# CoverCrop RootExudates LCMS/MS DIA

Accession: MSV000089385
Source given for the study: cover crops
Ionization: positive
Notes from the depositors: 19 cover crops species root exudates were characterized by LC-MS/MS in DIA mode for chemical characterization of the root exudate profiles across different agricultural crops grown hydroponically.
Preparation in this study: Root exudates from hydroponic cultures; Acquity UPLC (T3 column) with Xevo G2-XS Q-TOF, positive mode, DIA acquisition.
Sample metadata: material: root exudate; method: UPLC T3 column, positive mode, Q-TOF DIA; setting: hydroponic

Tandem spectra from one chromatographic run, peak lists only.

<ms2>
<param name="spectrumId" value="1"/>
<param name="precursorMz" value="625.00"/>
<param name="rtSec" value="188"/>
<productMz>91.055 127.040 130.159 172.072 184.073 261.131 279.094 305.158 305.335 306.161 319.137 320.140 321.131 393.247 451.215 455.116</productMz>
<abundance>41 32 31 52 34 79 31 999 34 130 290 34 31 129 41 58</abundance>
</ms2>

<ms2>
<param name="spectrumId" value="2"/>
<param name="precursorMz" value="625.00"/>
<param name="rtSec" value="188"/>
<productMz>91.054 172.072 184.074 261.131 305.158 305.334 306.161 319.137 393.247 451.214 455.116</productMz>
<abundance>35 41 32 55 999 37 141 195 137 32 46</abundance>
</ms2>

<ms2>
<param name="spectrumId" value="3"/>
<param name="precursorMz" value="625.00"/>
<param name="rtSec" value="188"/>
<productMz>91.054 172.072 305.158 305.334 306.161 319.137 393.247 455.115</productMz>
<abundance>31 33 999 45 158 80 138 34</abundance>
</ms2>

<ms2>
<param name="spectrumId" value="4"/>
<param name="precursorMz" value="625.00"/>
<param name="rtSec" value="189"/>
<productMz>91.055 127.041 138.066 172.072 305.158 305.335 306.161 393.247 394.250 451.214 455.117</productMz>
<abundance>47 32 32 44 999 38 134 205 42 32 53</abundance>
</ms2>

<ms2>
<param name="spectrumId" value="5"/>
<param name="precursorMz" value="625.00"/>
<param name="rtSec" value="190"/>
<productMz>84.960 91.055 112.113 114.091 120.081 121.088 127.041 127.073 130.051 138.064 146.061 150.078 172.072 184.074 201.048 279.094 305.158 306.162 393.247 394.250 451.214 455.115 495.238</productMz>
<abundance>44 108 45 36 38 44 69 51 31 41 33 55 89 47 47 53 999 129 547 104 69 120 43</abundance>
</ms2>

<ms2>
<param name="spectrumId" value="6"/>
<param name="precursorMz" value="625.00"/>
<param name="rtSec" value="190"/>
<productMz>84.960 91.055 100.112 106.066 112.112 114.091 120.081 121.089 127.041 127.073 130.050 146.060 150.077 172.072 184.074 201.048 227.176 259.082 279.094 305.157 306.162 389.177 393.247 394.250 451.215 455.116 456.121 495.239</productMz>
<abundance>56 147 43 44 62 52 59 71 101 80 42 44 52 135 53 70 63 41 74 471 69 38 999 198 92 184 41 59</abundance>
</ms2>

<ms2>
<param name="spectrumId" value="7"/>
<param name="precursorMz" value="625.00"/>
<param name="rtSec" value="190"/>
<productMz>84.960 91.055 106.066 112.040 112.112 114.092 120.081 121.090 127.040 127.072 130.051 135.082 146.060 167.063 172.072 184.073 195.113 201.048 227.176 259.083 279.094 305.157 358.270 393.248 394.250 451.216 455.116 495.239</productMz>
<abundance>58 170 64 45 76 69 74 78 127 67 50 47 60 58 151 61 45 82 66 51 93 166 53 999 203 105 223 61</abundance>
</ms2>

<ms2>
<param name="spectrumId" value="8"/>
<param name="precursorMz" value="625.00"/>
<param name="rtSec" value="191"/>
<productMz>84.960 91.054 106.066 112.040 112.112 114.092 120.081 121.089 127.041 127.073 146.061 167.061 172.072 184.074 201.047 213.123 214.062 259.082 279.094 305.158 358.270 393.247 394.250 451.215 455.117 456.120 495.240 587.159</productMz>
<abundance>83 239 102 77 106 88 83 78 200 70 78 90 207 89 121 70 74 76 125 97 100 999 191 134 398 71 91 91</abundance>
</ms2>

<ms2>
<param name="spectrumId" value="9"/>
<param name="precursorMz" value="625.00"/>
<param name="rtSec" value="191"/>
<productMz>84.961 91.055 106.065 112.040 112.112 114.092 120.081 124.040 127.040 146.061 167.061 172.072 184.074 191.071 201.048 213.123 214.062 259.084 279.093 329.086 358.271 393.247 394.250 451.215 455.117 456.120 495.241 587.159</productMz>
<abundance>157 488 204 133 192 129 138 129 511 173 216 371 165 129 203 137 127 166 194 122 135 999 197 208 884 155 140 322</abundance>
</ms2>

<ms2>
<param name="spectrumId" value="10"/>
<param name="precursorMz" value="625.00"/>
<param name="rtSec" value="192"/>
<productMz>84.960 91.055 106.066 112.040 112.112 115.054 120.081 124.040 127.041 130.051 146.061 167.062 172.072 184.074 201.047 212.129 214.062 259.083 279.094 329.086 380.214 389.178 393.247 451.215 455.116 456.119 495.241 587.159</productMz>
<abundance>155 534 130 132 202 118 117 130 563 125 223 240 334 162 158 120 141 178 202 128 130 116 499 186 999 185 155 366</abundance>
</ms2>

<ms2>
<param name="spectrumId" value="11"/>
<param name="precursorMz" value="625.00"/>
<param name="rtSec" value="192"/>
<productMz>84.960 91.054 112.040 112.112 120.081 124.040 127.040 130.050 146.060 167.061 172.072 174.054 184.075 191.072 201.047 212.128 214.061 259.082 279.094 329.085 380.215 389.178 393.247 451.215 455.116 456.120 495.240 587.159</productMz>
<abundance>128 563 127 202 118 110 481 107 285 240 322 106 198 105 187 140 128 163 170 134 121 118 294 160 999 179 121 219</abundance>
</ms2>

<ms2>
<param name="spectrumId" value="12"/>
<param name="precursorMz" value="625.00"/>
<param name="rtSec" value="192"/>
<productMz>84.960 91.054 100.113 112.040 112.113 120.081 124.040 127.040 128.036 130.050 146.060 167.061 172.072 174.055 184.074 201.048 212.128 214.061 259.082 279.094 329.085 380.214 389.179 393.246 451.216 455.116 456.120 495.241</productMz>
<abundance>120 569 115 123 206 109 135 440 156 106 346 235 266 122 156 149 117 106 128 162 112 110 112 224 135 999 185 122</abundance>
</ms2>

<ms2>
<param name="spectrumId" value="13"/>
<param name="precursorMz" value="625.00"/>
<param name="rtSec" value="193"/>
<productMz>84.960 91.055 112.040 112.113 124.040 127.040 128.036 146.060 167.061 172.072 174.053 184.074 191.072 201.047 208.062 212.129 214.064 259.082 279.094 329.086 379.100 380.214 389.180 393.246 451.215 455.117 456.120 495.241</productMz>
<abundance>93 446 87 144 149 444 207 270 186 209 89 140 88 117 88 90 89 106 114 128 87 91 92 172 113 999 186 95</abundance>
</ms2>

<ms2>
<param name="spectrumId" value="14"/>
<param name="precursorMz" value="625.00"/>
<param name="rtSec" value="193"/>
<productMz>84.960 91.055 112.112 115.054 124.040 127.040 128.036 146.059 149.023 167.062 172.072 184.075 191.071 201.047 214.062 259.084 279.094 329.085 358.271 380.215 389.179 393.116 393.247 395.097 451.216 455.117 456.120 495.241</productMz>
<abundance>54 190 64 49 127 424 167 128 54 99 111 75 52 70 51 62 67 135 49 68 63 55 102 65 64 999 181 54</abundance>
</ms2>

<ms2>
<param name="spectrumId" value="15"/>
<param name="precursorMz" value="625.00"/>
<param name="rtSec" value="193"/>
<productMz>91.055 112.113 124.040 127.040 128.036 146.060 149.023 167.061 169.076 172.072 184.074 188.081 201.048 214.061 259.084 279.094 329.085 380.216 389.178 393.116 393.246 395.095 451.215 455.116 456.119 457.122 471.089 495.241</productMz>
<abundance>96 36 105 399 154 50 47 78 34 69 46 38 43 41 59 47 132 74 43 53 65 53 37 999 181 38 41 40</abundance>
</ms2>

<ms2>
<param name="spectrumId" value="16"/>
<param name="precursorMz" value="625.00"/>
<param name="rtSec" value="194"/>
<productMz>91.055 112.040 112.113 124.040 127.040 128.036 149.023 167.061 169.076 172.073 184.074 188.082 201.047 206.119 214.062 259.083 279.094 329.086 380.216 389.179 392.215 393.117 393.247 395.096 451.216 455.117 456.120 495.241</productMz>
<abundance>76 37 40 108 395 183 46 107 37 74 61 61 46 38 71 84 48 120 84 44 36 55 72 55 36 999 174 43</abundance>
</ms2>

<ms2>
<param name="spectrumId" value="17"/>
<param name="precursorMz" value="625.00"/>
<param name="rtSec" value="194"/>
<productMz>91.055 112.040 112.113 124.040 127.040 128.036 140.050 167.061 169.076 172.073 184.074 188.082 191.071 201.047 206.118 214.062 228.125 259.083 279.096 329.086 380.215 389.179 392.216 393.246 395.097 455.117 456.121 495.242</productMz>
<abundance>113 63 61 164 376 315 70 211 56 116 89 103 60 67 76 131 56 154 75 122 112 72 70 124 57 999 186 68</abundance>
</ms2>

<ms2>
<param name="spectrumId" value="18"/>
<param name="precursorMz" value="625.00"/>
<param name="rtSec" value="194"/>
<productMz>91.055 100.040 112.040 124.040 127.040 128.035 140.050 167.061 169.076 172.072 184.075 188.081 191.072 201.048 206.118 214.062 228.124 259.083 279.094 329.085 380.215 389.177 392.216 393.246 411.163 455.117 456.121 495.240</productMz>
<abundance>221 114 169 319 364 676 152 471 136 248 196 172 126 138 166 216 120 234 148 125 169 148 190 301 115 999 193 140</abundance>
</ms2>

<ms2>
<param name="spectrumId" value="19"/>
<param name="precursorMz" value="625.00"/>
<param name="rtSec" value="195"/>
<productMz>84.960 91.054 100.040 104.107 112.040 112.113 124.040 127.040 128.035 140.049 167.062 169.076 172.072 184.074 191.071 201.048 206.118 214.062 228.124 259.083 279.094 380.215 389.177 392.215 393.246 411.163 455.116 495.242</productMz>
<abundance>154 314 180 152 309 168 427 221 999 170 536 186 346 289 190 196 259 159 190 196 218 204 234 215 488 160 561 196</abundance>
</ms2>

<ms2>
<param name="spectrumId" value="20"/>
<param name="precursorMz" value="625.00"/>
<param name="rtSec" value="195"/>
<productMz>82.029 84.960 91.055 100.040 104.108 112.040 112.112 115.054 124.040 128.035 146.047 167.062 169.077 172.073 184.074 191.072 201.048 206.118 228.124 279.095 363.164 380.215 389.178 392.216 393.247 455.116 495.241 509.221</productMz>
<abundance>151 153 278 193 172 308 133 140 381 999 147 385 174 332 350 151 184 241 190 211 137 248 280 197 492 176 200 133</abundance>
</ms2>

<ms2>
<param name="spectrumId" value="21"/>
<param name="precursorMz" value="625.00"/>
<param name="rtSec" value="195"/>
<productMz>82.029 84.960 91.054 100.040 104.107 112.040 112.113 115.054 124.040 128.035 149.024 167.062 169.077 172.072 184.073 191.071 201.048 206.118 228.124 279.094 363.164 380.215 389.178 392.215 393.247 400.209 495.239 509.220</productMz>
<abundance>140 137 261 179 232 213 144 126 351 999 124 217 159 311 459 161 166 239 192 186 127 277 288 204 573 154 208 132</abundance>
</ms2>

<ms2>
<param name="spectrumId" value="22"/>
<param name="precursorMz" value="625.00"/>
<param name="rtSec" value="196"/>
<productMz>82.029 84.960 91.055 100.040 104.108 124.040 128.035 146.046 149.025 167.061 169.076 172.072 184.074 191.071 201.048 206.118 228.124 279.094 363.162 380.215 389.179 392.215 393.247 394.247 400.209 411.162 495.241 509.220</productMz>
<abundance>134 134 250 178 338 339 999 147 127 131 147 322 626 163 170 224 205 186 165 258 273 206 606 134 219 127 201 144</abundance>
</ms2>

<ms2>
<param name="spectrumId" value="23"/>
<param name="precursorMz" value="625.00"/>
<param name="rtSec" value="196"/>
<productMz>82.029 91.054 100.040 104.108 112.113 115.054 121.030 124.040 128.035 146.046 169.076 172.072 184.073 191.072 201.047 206.118 228.124 279.094 363.163 380.215 389.179 392.214 393.246 394.248 400.208 411.162 495.240 509.222</productMz>
<abundance>132 271 179 326 150 144 153 442 999 141 172 329 571 167 196 283 196 183 183 226 268 167 652 138 212 134 226 141</abundance>
</ms2>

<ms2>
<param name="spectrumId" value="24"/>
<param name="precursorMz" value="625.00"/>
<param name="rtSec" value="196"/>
<productMz>82.030 91.055 100.040 104.107 112.112 115.054 121.030 124.040 128.035 146.047 169.077 172.072 173.024 184.074 191.071 201.048 206.118 228.124 279.094 363.163 380.216 389.180 393.248 394.250 400.210 411.163 495.242 509.221</productMz>
<abundance>135 271 190 236 148 169 170 555 999 139 233 309 127 391 192 164 359 195 167 213 167 287 747 152 146 132 250 155</abundance>
</ms2>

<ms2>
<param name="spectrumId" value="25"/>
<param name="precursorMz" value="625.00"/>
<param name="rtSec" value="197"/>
<productMz>82.029 84.960 91.055 100.040 104.108 112.112 115.054 121.029 124.040 128.035 146.046 169.076 172.072 184.074 191.072 201.048 204.982 206.118 228.124 229.014 279.094 363.163 389.179 393.248 394.249 411.162 495.242 509.221</productMz>
<abundance>123 109 216 164 129 127 140 127 528 927 116 204 264 242 186 132 119 360 175 113 148 210 219 999 233 105 200 117</abundance>
</ms2>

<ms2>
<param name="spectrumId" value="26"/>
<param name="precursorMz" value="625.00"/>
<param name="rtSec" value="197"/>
<productMz>82.029 84.960 91.055 100.040 112.112 115.054 121.029 124.040 128.035 146.047 149.024 166.086 169.077 172.072 184.074 191.071 201.048 204.982 206.118 228.123 279.094 363.163 389.179 393.248 394.250 411.163 495.240 509.221</productMz>
<abundance>89 57 115 122 73 83 74 281 678 94 57 60 110 146 99 122 73 71 173 121 88 144 107 999 209 71 125 72</abundance>
</ms2>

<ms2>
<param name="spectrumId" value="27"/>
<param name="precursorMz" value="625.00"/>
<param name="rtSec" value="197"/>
<productMz>82.029 91.054 100.040 112.113 115.055 121.030 124.040 128.035 146.047 166.086 169.076 172.072 184.074 191.071 201.048 204.982 206.118 228.124 279.094 349.181 357.019 363.163 389.179 393.248 394.250 411.162 495.241 509.221</productMz>
<abundance>112 100 152 67 60 76 170 799 116 54 68 121 75 115 78 57 113 146 76 64 56 168 100 999 212 77 109 70</abundance>
</ms2>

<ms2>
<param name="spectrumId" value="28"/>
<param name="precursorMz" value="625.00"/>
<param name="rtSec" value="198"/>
<productMz>82.029 91.054 100.040 111.054 112.113 121.030 124.040 128.035 129.038 146.046 149.024 166.086 172.073 184.074 191.071 201.048 204.982 206.119 228.124 279.095 349.182 363.163 389.178 393.247 394.249 411.162 495.242 509.222</productMz>
<abundance>135 111 179 51 69 74 103 999 54 132 51 53 126 69 120 67 53 65 185 79 99 202 119 701 156 80 107 69</abundance>
</ms2>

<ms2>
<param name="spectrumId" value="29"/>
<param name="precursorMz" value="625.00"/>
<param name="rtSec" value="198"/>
<productMz>82.029 84.960 91.055 100.040 111.054 112.113 115.054 121.030 124.040 128.035 146.046 149.024 172.072 184.074 191.071 201.048 204.982 228.124 279.094 305.157 349.182 363.163 389.178 393.247 394.247 411.163 495.241 509.222</productMz>
<abundance>131 58 138 176 57 71 55 68 73 999 142 50 132 78 111 82 54 188 88 67 160 233 137 401 96 84 126 75</abundance>
</ms2>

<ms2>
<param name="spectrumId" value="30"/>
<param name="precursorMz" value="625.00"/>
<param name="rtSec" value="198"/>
<productMz>82.029 84.960 91.055 100.040 111.055 112.113 120.081 121.030 128.035 146.046 172.072 184.074 191.071 201.048 204.068 204.982 228.124 279.094 305.157 349.183 357.020 363.163 389.178 393.246 411.163 495.151 495.241 509.222</productMz>
<abundance>126 73 241 196 110 101 72 107 999 145 198 108 130 101 67 69 189 116 84 379 70 357 166 216 116 77 173 101</abundance>
</ms2>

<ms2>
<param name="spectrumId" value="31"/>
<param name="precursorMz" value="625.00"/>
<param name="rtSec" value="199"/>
<productMz>82.029 91.055 100.040 111.054 112.113 115.054 121.030 128.035 146.046 149.024 172.072 184.074 191.071 201.048 204.068 204.981 228.123 279.094 305.156 349.183 350.186 357.019 363.163 389.177 393.244 411.163 495.241 509.219</productMz>
<abundance>140 494 181 193 171 115 189 999 138 124 346 192 208 173 140 136 188 193 145 922 153 140 633 190 143 174 299 168</abundance>
</ms2>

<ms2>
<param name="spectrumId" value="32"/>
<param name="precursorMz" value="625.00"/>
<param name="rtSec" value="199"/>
<productMz>91.055 100.040 107.050 111.054 112.112 120.082 121.030 128.035 149.024 172.072 184.074 191.072 201.048 204.981 228.123 274.069 279.094 305.156 349.183 350.187 357.019 363.163 364.167 385.972 389.178 411.163 495.241 509.222</productMz>
<abundance>360 88 92 139 124 90 156 424 105 261 154 160 135 130 90 98 141 111 999 155 155 491 91 111 120 166 220 130</abundance>
</ms2>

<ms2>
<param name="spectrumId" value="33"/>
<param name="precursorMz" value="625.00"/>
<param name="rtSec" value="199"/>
<productMz>91.055 111.054 112.113 115.054 120.081 121.029 128.035 135.081 149.024 154.063 172.073 184.074 191.071 201.048 204.981 255.085 279.094 305.157 349.184 350.187 357.019 363.163 364.167 365.159 385.972 411.163 495.242 509.221</productMz>
<abundance>226 102 92 70 67 122 167 63 99 66 200 120 124 91 135 81 103 87 999 163 143 375 63 66 108 164 145 97</abundance>
</ms2>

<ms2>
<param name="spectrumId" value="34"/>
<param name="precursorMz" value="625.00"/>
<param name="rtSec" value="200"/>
<productMz>91.055 104.107 111.054 112.113 120.081 121.030 128.035 149.024 154.061 172.073 184.074 191.071 201.047 204.981 255.084 279.094 305.158 349.183 350.187 357.019 363.162 364.167 365.158 385.972 392.214 411.163 495.241 509.221</productMz>
<abundance>129 51 75 66 47 119 78 87 55 149 84 94 64 110 64 77 62 999 162 110 310 54 60 94 71 163 106 64</abundance>
</ms2>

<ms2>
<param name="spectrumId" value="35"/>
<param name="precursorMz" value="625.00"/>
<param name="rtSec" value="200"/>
<productMz>91.055 111.054 112.113 120.082 121.030 128.035 146.060 149.024 154.061 172.072 184.075 191.072 201.049 204.982 255.085 279.094 305.157 349.184 350.188 357.019 363.163 364.167 365.158 385.972 392.215 411.164 495.241 509.221</productMz>
<abundance>72 52 46 37 103 44 43 54 37 105 62 64 56 81 50 59 45 999 148 78 238 35 50 63 51 111 82 42</abundance>
</ms2>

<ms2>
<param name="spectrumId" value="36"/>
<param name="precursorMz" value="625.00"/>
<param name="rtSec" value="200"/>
<productMz>91.055 111.055 112.113 121.030 133.087 146.060 149.024 154.062 172.072 184.074 191.072 201.048 204.982 255.085 279.093 305.156 349.184 350.187 357.019 363.163 365.158 385.972 392.214 411.163 495.242 509.222</productMz>
<abundance>54 37 33 71 32 45 36 30 79 42 54 36 43 41 40 30 999 146 42 177 52 35 37 69 64 33</abundance>
</ms2>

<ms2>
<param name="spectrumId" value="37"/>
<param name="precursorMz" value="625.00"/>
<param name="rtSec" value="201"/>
<productMz>91.054 111.052 121.030 133.087 146.060 172.072 184.074 191.071 201.048 255.084 279.094 349.184 349.373 350.187 363.163 365.158 411.162 495.241 509.221</productMz>
<abundance>40 36 51 33 38 71 33 41 32 37 37 999 32 155 141 45 43 55 30</abundance>
</ms2>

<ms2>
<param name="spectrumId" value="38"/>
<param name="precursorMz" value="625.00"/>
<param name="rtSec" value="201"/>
<productMz>91.055 121.029 133.087 172.072 184.074 191.072 255.084 279.095 349.184 349.373 350.187 363.163 365.157 411.164 495.241</productMz>
<abundance>35 32 32 59 36 39 33 32 999 33 150 108 42 39 54</abundance>
</ms2>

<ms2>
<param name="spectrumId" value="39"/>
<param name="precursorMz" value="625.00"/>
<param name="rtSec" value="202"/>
<productMz>91.055 133.087 172.072 184.074 191.073 255.085 279.095 349.184 349.373 350.187 363.163 365.157 411.163 495.242</productMz>
<abundance>35 33 51 34 42 31 30 999 34 147 100 39 51 50</abundance>
</ms2>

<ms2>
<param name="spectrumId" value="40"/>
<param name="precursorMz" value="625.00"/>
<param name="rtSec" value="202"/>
<productMz>91.055 172.073 184.075 191.072 349.184 349.374 350.187 363.163 365.158 411.163 495.243</productMz>
<abundance>33 52 32 41 999 34 149 105 39 59 48</abundance>
</ms2>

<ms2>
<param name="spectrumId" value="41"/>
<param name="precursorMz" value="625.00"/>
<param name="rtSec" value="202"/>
<productMz>91.054 133.087 172.072 184.075 191.073 349.184 349.373 350.187 363.163 365.158 411.163 495.241</productMz>
<abundance>31 33 47 32 38 999 35 156 112 38 46 38</abundance>
</ms2>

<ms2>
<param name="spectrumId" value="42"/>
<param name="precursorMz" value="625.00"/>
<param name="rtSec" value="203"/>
<productMz>91.055 133.086 172.072 184.074 191.074 349.184 349.373 350.187 363.163 365.157 495.242</productMz>
<abundance>35 31 44 32 51 999 36 155 108 40 38</abundance>
</ms2>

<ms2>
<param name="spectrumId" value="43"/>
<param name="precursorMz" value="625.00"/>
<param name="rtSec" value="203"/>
<productMz>91.055 133.086 172.073 184.075 191.076 347.123 349.184 349.374 350.188 363.163 365.158 377.144 495.242</productMz>
<abundance>35 36 46 34 79 31 999 35 157 105 41 30 31</abundance>
</ms2>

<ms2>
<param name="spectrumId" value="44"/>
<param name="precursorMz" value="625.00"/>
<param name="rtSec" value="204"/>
<productMz>91.055 133.087 172.072 184.074 191.075 305.158 347.122 349.184 349.373 350.187 363.163 365.159 377.144</productMz>
<abundance>36 35 41 32 97 45 39 999 35 158 162 39 44</abundance>
</ms2>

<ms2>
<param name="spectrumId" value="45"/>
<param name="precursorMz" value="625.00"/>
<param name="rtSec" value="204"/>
<productMz>133.087 172.073 191.076 305.158 347.122 349.184 349.374 350.188 363.164 364.167 365.159 377.144</productMz>
<abundance>37 36 98 54 34 999 39 168 204 31 44 30</abundance>
</ms2>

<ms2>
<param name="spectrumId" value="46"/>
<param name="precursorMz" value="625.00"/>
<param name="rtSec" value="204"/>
<productMz>89.060 133.086 191.076 305.158 347.122 349.184 350.188 363.163 365.158</productMz>
<abundance>41 47 84 50 36 999 151 190 55</abundance>
</ms2>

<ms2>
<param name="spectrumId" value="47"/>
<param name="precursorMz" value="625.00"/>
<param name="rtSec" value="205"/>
<productMz>91.055 111.051 133.087 172.072 191.077 347.122 349.184 349.373 350.188 363.163 365.158 394.232</productMz>
<abundance>36 30 32 44 101 51 999 36 153 34 36 51</abundance>
</ms2>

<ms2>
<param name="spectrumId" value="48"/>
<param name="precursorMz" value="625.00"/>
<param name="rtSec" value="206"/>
<productMz>84.960 91.054 107.051 111.054 112.112 135.082 147.045 149.025 172.073 184.074 191.077 201.047 236.129 243.089 255.084 275.147 279.094 347.123 349.184 350.188 365.158 377.146 392.217 394.232 495.242 506.332 539.269 553.248</productMz>
<abundance>47 91 44 63 58 44 67 42 104 70 238 46 42 66 62 47 55 134 999 149 42 62 40 154 48 48 56 40</abundance>
</ms2>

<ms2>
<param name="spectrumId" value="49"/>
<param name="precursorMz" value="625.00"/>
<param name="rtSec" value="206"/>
<productMz>84.960 91.055 107.051 111.056 112.113 120.081 135.082 147.045 149.024 172.073 184.074 191.078 201.048 236.130 243.089 255.085 275.146 278.151 279.094 307.129 347.122 349.184 350.187 377.146 394.232 495.242 506.332 539.269</productMz>
<abundance>147 318 137 153 219 132 140 215 150 327 229 863 164 148 196 150 159 130 197 141 542 999 168 194 537 136 159 191</abundance>
</ms2>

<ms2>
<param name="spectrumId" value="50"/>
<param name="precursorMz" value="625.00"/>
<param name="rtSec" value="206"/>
<productMz>84.961 91.055 107.052 111.054 112.112 135.081 147.045 149.024 172.072 173.072 184.074 191.079 201.048 236.130 243.089 275.147 279.095 303.142 307.129 325.140 347.122 348.126 349.184 377.146 394.232 506.332 539.268 553.249</productMz>
<abundance>117 269 144 153 207 116 202 146 287 121 210 999 157 104 136 141 149 114 197 176 815 135 258 124 489 135 160 120</abundance>
</ms2>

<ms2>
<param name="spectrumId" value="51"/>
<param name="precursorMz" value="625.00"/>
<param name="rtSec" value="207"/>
<productMz>84.960 91.055 107.052 111.054 112.112 147.045 149.024 172.072 173.071 184.074 191.080 192.083 201.048 216.090 275.147 279.094 307.130 325.141 347.122 348.125 349.185 392.216 394.231 395.236 433.204 506.333 539.268 553.245</productMz>
<abundance>86 202 108 114 164 135 131 203 108 161 999 135 118 82 106 111 199 179 892 139 79 112 390 85 90 103 119 87</abundance>
</ms2>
